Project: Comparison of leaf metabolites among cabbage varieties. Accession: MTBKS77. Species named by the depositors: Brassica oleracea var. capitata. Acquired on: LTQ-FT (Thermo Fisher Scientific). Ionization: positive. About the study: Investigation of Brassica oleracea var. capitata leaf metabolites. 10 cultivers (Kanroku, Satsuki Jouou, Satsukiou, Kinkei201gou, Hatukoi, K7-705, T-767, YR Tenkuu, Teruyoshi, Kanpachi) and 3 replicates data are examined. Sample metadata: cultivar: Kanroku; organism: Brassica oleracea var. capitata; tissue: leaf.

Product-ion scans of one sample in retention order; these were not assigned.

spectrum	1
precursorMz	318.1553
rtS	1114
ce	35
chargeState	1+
#m/z	rel_int
175.140	100
300.146	98
301.178	79
144.187	32
157.177	25
258.170	24
201.166	4
240.221	4
259.295	3
END

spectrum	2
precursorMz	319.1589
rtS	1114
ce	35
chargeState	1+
#m/z	rel_int
301.201	100
175.161	96
300.245	74
158.146	63
302.262	32
144.098	27
176.198	21
258.084	21
157.146	19
259.151	12
159.203	12
145.160	9
201.198	5
240.223	4
284.172	3
END

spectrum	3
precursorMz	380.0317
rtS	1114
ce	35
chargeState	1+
#m/z	rel_int
311.950	100
310.841	3
END

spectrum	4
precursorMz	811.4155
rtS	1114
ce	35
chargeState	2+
#m/z	rel_int
736.670	100
680.190	45
737.463	23
788.272	16
1165.576	13
722.820	13
680.947	13
666.150	11
1164.607	11
1222.561	7
1065.483	6
1066.539	6
794.016	5
793.386	5
727.717	5
801.729	4
723.653	4
1221.538	4
1166.599	4
994.413	4
788.950	4
995.490	3
END

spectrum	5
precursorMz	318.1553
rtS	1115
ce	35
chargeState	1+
#m/z	rel_int
175.140	100
300.140	96
301.244	81
144.148	32
258.104	29
157.174	23
201.242	5
240.187	3
283.198	3
259.193	3
END

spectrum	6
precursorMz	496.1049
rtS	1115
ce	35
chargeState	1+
#m/z	rel_int
478.733	100
479.357	96
310.147	56
274.304	36
375.114	34
222.253	25
460.292	25
480.938	21
330.973	16
452.114	15
464.412	14
450.426	13
394.292	12
486.778	12
373.024	11
268.886	8
292.065	7
415.244	7
187.203	6
316.203	5
424.451	5
421.751	4
END

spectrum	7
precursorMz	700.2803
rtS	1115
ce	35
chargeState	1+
#m/z	rel_int
341.155	100
234.997	80
323.124	35
291.301	29
358.918	20
205.076	20
548.705	19
537.367	16
420.839	14
682.283	10
651.398	10
653.549	9
553.986	9
641.297	9
508.080	8
384.327	8
471.232	7
578.929	6
455.374	6
551.257	6
669.589	6
520.058	5
517.187	5
656.216	5
513.986	5
462.266	5
614.731	5
664.602	4
END

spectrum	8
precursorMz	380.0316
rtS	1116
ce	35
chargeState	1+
#m/z	rel_int
311.940	100
END

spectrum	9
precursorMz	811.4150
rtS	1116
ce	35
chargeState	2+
#m/z	rel_int
736.644	100
680.088	53
737.463	24
788.160	19
666.172	17
1164.511	16
1165.573	15
722.704	15
680.881	9
1065.414	8
1066.573	7
788.911	5
1222.593	5
802.109	5
1166.582	5
793.414	5
1221.600	5
308.259	5
794.120	4
727.887	4
995.441	4
801.490	3
END

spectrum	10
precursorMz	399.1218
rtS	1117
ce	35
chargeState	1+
#m/z	rel_int
237.019	100
160.091	29
279.070	4
END

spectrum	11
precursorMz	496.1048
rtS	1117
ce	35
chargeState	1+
#m/z	rel_int
479.281	100
310.198	55
399.021	50
465.516	49
449.901	24
269.168	19
478.087	17
464.338	16
265.133	14
452.268	13
460.317	13
348.263	12
339.893	11
177.170	10
227.131	8
374.081	7
439.123	6
334.341	6
351.226	6
433.055	6
339.228	6
416.167	6
330.066	6
436.118	5
366.199	5
250.254	5
486.862	3
END

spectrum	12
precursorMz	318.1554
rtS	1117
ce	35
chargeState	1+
#m/z	rel_int
300.135	100
175.139	95
301.146	70
158.202	55
144.097	29
258.222	24
157.150	21
201.197	4
259.198	3
240.160	3
239.271	3
END

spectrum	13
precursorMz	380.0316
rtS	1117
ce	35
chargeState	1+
#m/z	rel_int
311.950	100
END

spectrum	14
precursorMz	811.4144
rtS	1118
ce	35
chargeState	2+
#m/z	rel_int
736.611	100
680.098	44
737.463	19
1164.540	16
722.725	13
788.563	13
1165.680	13
680.987	10
666.544	9
793.578	9
787.825	8
665.865	7
1221.556	6
1065.540	6
801.864	6
1066.515	5
1222.531	4
994.484	4
728.035	4
723.468	4
1166.592	3
792.760	3
END

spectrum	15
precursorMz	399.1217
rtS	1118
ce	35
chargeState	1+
#m/z	rel_int
237.081	100
160.134	26
END

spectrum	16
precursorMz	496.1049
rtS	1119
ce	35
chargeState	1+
#m/z	rel_int
478.378	100
479.119	75
398.833	53
452.143	34
481.167	30
375.306	24
480.130	22
331.218	22
174.139	18
310.277	17
460.113	15
473.471	14
237.105	13
424.057	13
415.759	12
287.072	9
347.891	6
463.252	5
271.081	4
175.039	4
379.010	3
END

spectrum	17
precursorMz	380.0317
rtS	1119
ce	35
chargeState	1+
#m/z	rel_int
311.939	100
END

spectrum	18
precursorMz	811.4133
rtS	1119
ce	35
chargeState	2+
#m/z	rel_int
736.632	100
680.048	48
737.491	19
1164.494	16
788.160	14
666.140	13
1165.602	11
722.739	11
793.720	8
1065.498	8
801.799	7
1221.579	6
680.938	6
994.365	5
1066.463	5
1222.540	5
727.655	5
792.842	4
666.962	4
789.079	3
END

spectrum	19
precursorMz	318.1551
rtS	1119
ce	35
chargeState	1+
#m/z	rel_int
175.217	100
300.107	93
301.146	81
144.116	28
258.122	26
157.156	21
240.123	4
201.220	4
139.142	3
239.241	3
END

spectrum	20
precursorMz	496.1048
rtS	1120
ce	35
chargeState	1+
#m/z	rel_int
479.066	100
399.038	90
478.443	69
375.171	35
405.914	27
414.476	21
310.048	20
295.872	14
283.127	10
469.417	9
452.246	7
235.086	7
431.884	6
382.438	5
437.254	5
250.230	5
462.010	4
439.945	4
END

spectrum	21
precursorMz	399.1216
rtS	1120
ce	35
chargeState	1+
#m/z	rel_int
237.064	100
160.106	28
END

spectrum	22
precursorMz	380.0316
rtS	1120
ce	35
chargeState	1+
#m/z	rel_int
311.922	100
END

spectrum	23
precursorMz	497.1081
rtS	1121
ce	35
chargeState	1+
#m/z	rel_int
478.842	100
479.742	61
480.468	58
375.196	43
160.104	39
289.203	25
465.211	21
442.134	18
437.171	17
476.544	14
350.288	13
227.236	12
286.350	12
396.377	11
318.295	11
310.303	11
482.516	11
322.196	9
433.208	9
401.186	9
428.850	9
221.278	9
420.139	9
456.148	8
283.210	7
293.997	6
379.324	6
255.844	6
END

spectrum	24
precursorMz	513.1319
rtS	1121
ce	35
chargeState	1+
#m/z	rel_int
350.902	100
195.071	42
411.861	41
252.167	30
335.010	23
495.094	17
414.270	16
437.013	15
227.942	9
END

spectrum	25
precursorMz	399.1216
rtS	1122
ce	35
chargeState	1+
#m/z	rel_int
237.098	100
160.168	26
END

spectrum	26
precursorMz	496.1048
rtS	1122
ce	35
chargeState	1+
#m/z	rel_int
479.125	100
399.016	97
478.123	61
375.364	17
283.277	16
481.309	11
469.103	8
321.219	7
438.424	6
345.965	6
275.301	5
434.167	5
271.237	4
449.730	4
486.957	4
305.083	4
END

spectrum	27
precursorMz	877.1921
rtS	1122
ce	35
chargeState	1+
#m/z	rel_int
858.723	100
746.013	89
369.238	87
682.874	86
652.173	67
530.830	61
535.081	45
399.096	42
640.282	41
818.283	38
858.096	32
787.225	32
534.301	30
638.985	26
436.850	26
422.204	26
315.064	23
536.994	23
849.818	17
496.899	13
576.361	13
808.595	12
679.455	11
635.542	11
454.816	9
514.109	9
330.403	8
END

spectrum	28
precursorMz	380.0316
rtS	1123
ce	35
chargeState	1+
#m/z	rel_int
311.968	100
END

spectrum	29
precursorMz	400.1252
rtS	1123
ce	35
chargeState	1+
#m/z	rel_int
238.116	100
237.005	51
161.201	26
160.096	20
280.033	6
346.130	3
382.139	3
END

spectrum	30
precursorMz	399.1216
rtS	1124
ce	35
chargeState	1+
#m/z	rel_int
237.071	100
160.120	28
END

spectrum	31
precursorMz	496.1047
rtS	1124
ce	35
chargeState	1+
#m/z	rel_int
479.156	100
399.220	91
478.291	84
446.293	34
375.213	23
306.775	16
473.529	13
256.756	11
274.304	11
310.132	10
468.217	10
269.237	10
356.958	9
424.138	8
466.056	8
331.338	6
267.998	5
END

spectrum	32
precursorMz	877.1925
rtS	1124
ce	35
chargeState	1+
#m/z	rel_int
809.322	100
766.372	94
764.388	72
652.963	61
531.281	58
776.991	55
302.947	36
860.688	31
473.206	31
796.953	29
497.262	26
774.700	18
583.355	15
714.547	14
END

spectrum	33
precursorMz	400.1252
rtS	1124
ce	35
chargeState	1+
#m/z	rel_int
238.111	100
237.062	57
161.130	29
160.130	28
271.039	26
280.198	11
382.218	8
364.169	4
222.952	3
248.238	3
368.250	3
END

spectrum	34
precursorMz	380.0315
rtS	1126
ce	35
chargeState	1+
#m/z	rel_int
311.957	100
END

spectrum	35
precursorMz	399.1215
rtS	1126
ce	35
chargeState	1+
#m/z	rel_int
237.061	100
160.163	27
279.103	3
END

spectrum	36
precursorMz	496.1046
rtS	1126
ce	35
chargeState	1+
#m/z	rel_int
479.184	100
478.068	75
398.730	35
375.111	19
465.230	11
432.531	11
283.197	9
268.096	8
307.279	6
451.930	5
325.156	5
406.405	5
468.244	4
321.338	4
267.093	4
438.333	3
END

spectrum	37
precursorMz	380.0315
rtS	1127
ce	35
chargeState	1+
#m/z	rel_int
311.931	100
END

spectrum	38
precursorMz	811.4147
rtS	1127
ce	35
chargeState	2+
#m/z	rel_int
737.031	100
736.288	71
680.081	69
788.174	29
1164.563	22
722.602	19
666.127	18
793.525	14
1165.584	14
680.956	12
1065.534	10
789.013	9
727.965	8
801.753	8
1222.654	7
1221.587	7
1066.538	7
994.434	6
723.519	5
1166.633	5
738.029	4
308.262	4
456.136	4
END

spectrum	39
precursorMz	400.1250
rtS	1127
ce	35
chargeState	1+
#m/z	rel_int
238.137	100
271.061	85
237.060	55
161.162	25
160.115	21
382.004	15
280.128	9
253.844	7
324.940	6
222.891	5
364.150	5
382.821	5
334.131	4
279.318	4
190.963	3
383.732	3
187.038	3
END

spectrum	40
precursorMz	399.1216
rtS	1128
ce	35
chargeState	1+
#m/z	rel_int
237.072	100
160.181	28
279.168	5
END

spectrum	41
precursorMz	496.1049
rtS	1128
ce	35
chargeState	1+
#m/z	rel_int
478.810	100
375.299	32
479.440	29
477.819	24
254.045	18
418.249	14
469.225	13
351.424	13
459.324	9
399.227	8
267.238	8
411.000	7
373.143	7
295.934	6
384.165	5
321.059	4
270.788	4
END

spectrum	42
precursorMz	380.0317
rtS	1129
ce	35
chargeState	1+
#m/z	rel_int
311.925	100
END

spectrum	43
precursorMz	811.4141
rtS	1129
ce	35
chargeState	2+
#m/z	rel_int
737.016	100
736.296	69
680.509	51
679.806	32
788.112	28
1164.537	24
722.678	22
1165.544	18
666.093	16
793.181	12
1065.643	11
801.776	9
1221.613	8
788.972	7
794.003	7
727.685	7
1222.625	6
1066.593	6
728.411	5
994.483	5
723.534	4
1166.535	4
666.938	4
995.498	3
737.967	3
308.194	3
END

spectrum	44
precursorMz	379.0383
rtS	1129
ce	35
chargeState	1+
#m/z	rel_int
310.978	100
310.024	36
END

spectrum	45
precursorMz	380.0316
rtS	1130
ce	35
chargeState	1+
#m/z	rel_int
311.909	100
END

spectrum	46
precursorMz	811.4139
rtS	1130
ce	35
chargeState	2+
#m/z	rel_int
737.000	100
736.335	75
680.502	48
679.809	41
788.122	27
1164.504	22
722.625	20
1165.541	16
666.140	14
801.994	13
793.224	11
1221.597	11
1065.461	9
1066.511	7
788.868	6
1222.648	6
793.937	6
1166.604	6
994.439	6
727.883	5
456.144	4
666.923	4
995.527	4
738.017	3
723.402	3
END

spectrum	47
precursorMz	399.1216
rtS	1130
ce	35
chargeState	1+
#m/z	rel_int
237.099	100
279.052	9
345.045	4
END

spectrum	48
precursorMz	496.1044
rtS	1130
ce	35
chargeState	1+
#m/z	rel_int
478.507	100
414.920	80
375.281	56
405.483	35
479.310	32
433.901	29
398.860	28
373.017	14
221.015	13
261.049	12
445.388	11
370.853	9
352.955	8
459.997	8
465.400	8
284.269	7
427.133	6
301.991	6
357.199	6
201.062	5
421.168	5
345.096	5
450.476	4
342.246	4
329.237	4
309.980	4
311.940	4
366.983	3
END

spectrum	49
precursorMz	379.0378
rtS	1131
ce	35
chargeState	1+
#m/z	rel_int
311.036	100
310.131	41
END

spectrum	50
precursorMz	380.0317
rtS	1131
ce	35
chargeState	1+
#m/z	rel_int
311.893	100
END

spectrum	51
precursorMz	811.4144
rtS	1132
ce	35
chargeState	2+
#m/z	rel_int
736.680	100
680.126	47
788.147	18
737.602	18
1164.547	13
1165.571	12
666.140	12
723.036	10
793.591	9
680.957	8
789.024	7
801.769	6
1221.685	6
1222.634	6
722.335	6
1065.551	5
1066.570	5
1166.563	4
994.552	4
727.749	4
END
